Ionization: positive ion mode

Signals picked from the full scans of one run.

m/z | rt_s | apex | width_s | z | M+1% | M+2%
298.560 | 114 | 5.1e1 | 3 | - | - | -
130.965 | 114 | 5.1e1 | 5 | - | - | -
147.042 | 114 | 3.2e1 | 5 | - | - | -
123.041 | 114 | 3.1e1 | 4 | - | - | -
332.131 | 115 | 6.8e1 | 4 | - | - | -
166.069 | 115 | 8.2e1 | 4 | - | - | -
113.021 | 115 | 3.9e1 | 4 | - | - | -
328.124 | 115 | 3.7e1 | 4 | - | - | -
241.149 | 115 | 3.7e1 | 6 | - | - | -
247.126 | 116 | 3.5e1 | 2 | - | - | -
414.154 | 117 | 7.3e1 | 2 | - | - | -
241.153 | 119 | 4.6e1 | 4 | - | - | -
138.091 | 121 | 6.8e1 | 3 | - | - | -
143.035 | 122 | 3.2e1 | 4 | - | - | -
116.069 | 123 | 3.7e1 | 4 | - | - | -
164.072 | 123 | 3.3e1 | 2 | - | - | -
152.056 | 123 | 3.7e1 | 3 | - | - | -
374.084 | 125 | 3.6e1 | 5 | - | - | -
392.105 | 125 | 3.5e1 | 4 | - | - | -
345.124 | 127 | 5.9e1 | 3 | - | - | -
111.018 | 127 | 2.9e1 | 11 | - | - | -
102.012 | 128 | 3.7e1 | 39 | - | - | -
286.085 | 131 | 5.2e1 | 4 | 1 | 20 | -
307.073 | 131 | 3.1e1 | 5 | - | - | -
291.085 | 132 | 4.3e1 | 3 | - | - | -
253.122 | 132 | 3.2e1 | 3 | - | - | -
186.957 | 132 | 4.8e1 | 5 | - | - | -
130.966 | 134 | 7.5e1 | 44 | - | - | -
306.093 | 134 | 4.3e1 | 3 | - | - | -
323.057 | 137 | 3.3e1 | 5 | - | - | -
178.125 | 141 | 4.4e1 | 3 | - | - | -
146.058 | 142 | 1.3e2 | 3 | - | - | -
224.072 | 142 | 6.0e1 | 3 | - | - | -
174.092 | 142 | 4.0e1 | 2 | - | - | -
308.102 | 143 | 3.1e1 | 5 | - | - | -
403.109 | 143 | 7.0e1 | 4 | - | - | -
227.070 | 145 | 1.1e2 | 4 | - | - | -
164.067 | 146 | 9.0e1 | 3 | - | - | -
192.062 | 146 | 5.6e1 | 2 | - | - | -
128.950 | 147 | 7.1e1 | 97 | - | - | -
125.021 | 147 | 3.6e1 | 4 | - | - | -
111.021 | 147 | 3.2e1 | 10 | - | - | -
138.053 | 148 | 7.8e1 | 3 | - | - | -
247.124 | 148 | 4.6e1 | 2 | - | - | -
327.044 | 151 | 6.6e1 | 2 | - | - | -
127.038 | 152 | 9.0e1 | 3 | - | - | -
341.998 | 152 | 5.4e1 | 4 | - | - | -
223.052 | 152 | 4.6e1 | 4 | - | - | -
109.026 | 152 | 4.2e1 | 3 | - | - | -
463.957 | 152 | 3.0e1 | 4 | - | - | -
461.960 | 153 | 7.8e1 | 2 | - | - | -
380.996 | 153 | 7.6e1 | 3 | - | - | -
431.996 | 153 | 6.7e1 | 3 | - | - | -
223.049 | 153 | 5.5e1 | 3 | - | - | -
148.022 | 153 | 4.7e1 | 3 | - | - | -
517.970 | 153 | 3.3e1 | 2 | - | - | -
118.032 | 153 | 5.0e1 | 3 | - | - | -
454.165 | 154 | 8.5e1 | 2 | - | - | -
167.088 | 154 | 1.1e2 | 2 | - | - | -
178.047 | 154 | 1.1e2 | 3 | - | - | -
131.046 | 154 | 4.5e1 | 4 | - | - | -
149.058 | 154 | 3.5e1 | 2 | - | - | -
365.185 | 158 | 4.7e1 | 3 | - | - | -
102.011 | 158 | 3.6e1 | 8 | - | - | -
112.074 | 158 | 3.1e1 | 3 | - | - | -
384.111 | 159 | 1.2e2 | 2 | - | - | -
358.087 | 159 | 6.5e1 | 7 | - | - | -
186.955 | 159 | 5.1e1 | 8 | - | - | -
231.047 | 160 | 6.0e1 | 3 | - | - | -
342.108 | 160 | 5.1e1 | 3 | - | - | -
333.052 | 160 | 4.4e1 | 2 | - | - | -
127.039 | 160 | 4.3e1 | 4 | - | - | -
195.120 | 160 | 3.3e1 | 4 | - | - | -
146.078 | 160 | 5.2e1 | 3 | - | - | -
162.054 | 160 | 5.2e1 | 3 | - | - | -
344.098 | 160 | 3.2e1 | 3 | - | - | -
220.114 | 162 | 1.2e2 | 3 | - | - | -
125.022 | 165 | 1.3e2 | 3 | - | - | -
425.116 | 165 | 3.1e1 | 4 | - | - | -
415.110 | 165 | 4.8e1 | 3 | - | - | -
158.001 | 168 | 1.0e2 | 88 | - | - | -
1013.106 | 169 | 4.5e1 | 2 | - | - | -
220.081 | 169 | 3.7e1 | 4 | - | - | -
111.021 | 169 | 3.6e1 | 5 | - | - | -
170.098 | 170 | 6.8e1 | 4 | - | - | -
402.137 | 170 | 6.3e1 | 3 | - | - | -
240.086 | 170 | 6.2e1 | 3 | - | - | -
504.054 | 170 | 4.1e1 | 2 | - | - | -
424.095 | 170 | 4.1e1 | 2 | - | - | -
319.125 | 174 | 3.6e1 | 3 | - | - | -
130.008 | 176 | 4.7e1 | 9 | - | - | -
285.993 | 179 | 3.5e1 | 3 | - | - | -
239.146 | 181 | 4.5e1 | 5 | - | - | -
113.963 | 182 | 1.3e2 | 95 | - | - | -
130.965 | 183 | 8.4e1 | 52 | - | - | -
395.011 | 185 | 4.5e1 | 2 | - | - | -
196.045 | 185 | 3.0e1 | 4 | - | - | -
191.107 | 187 | 3.7e1 | 3 | - | - | -
208.134 | 187 | 4.1e1 | 2 | - | - | -
102.012 | 188 | 4.5e1 | 38 | - | - | -
